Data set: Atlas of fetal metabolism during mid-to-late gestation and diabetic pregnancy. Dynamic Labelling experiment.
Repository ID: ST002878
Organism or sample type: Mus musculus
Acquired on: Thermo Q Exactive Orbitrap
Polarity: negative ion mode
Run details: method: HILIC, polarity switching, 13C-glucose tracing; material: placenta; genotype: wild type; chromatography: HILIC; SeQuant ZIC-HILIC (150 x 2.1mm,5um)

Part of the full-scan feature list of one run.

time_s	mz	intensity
548	178.933	1.4e4
548	200.985	1.3e4
548	240.142	1.2e4
548	452.817	1.1e4
552	406.013	6.7e4
552	180.521	6.5e4
552	281.004	6.0e4
552	300.884	4.4e4
552	240.889	4.3e4
552	198.935	4.1e4
552	150.041	3.9e4
552	378.980	3.8e4
552	482.008	3.8e4
552	427.995	2.8e4
552	263.041	2.5e4
552	220.917	2.2e4
552	547.954	1.8e4
552	320.874	1.5e4
552	207.936	1.3e4
552	386.181	9.3e3
555	262.032	9.2e4
555	199.000	6.2e4
555	175.024	3.4e4
555	383.999	2.8e4
555	138.979	2.6e4
555	212.953	2.4e4
555	160.961	2.1e4
555	264.038	1.9e4
555	166.046	1.4e4
555	346.853	1.1e4
555	142.997	1.1e4
555	125.096	9.6e3
555	297.046	9.4e3
559	209.029	8.9e4
559	73.913	1.9e4
559	347.059	1.6e4
559	94.976	1.4e4
559	210.931	1.3e4
562	424.976	1.6e5
562	571.932	1.1e5
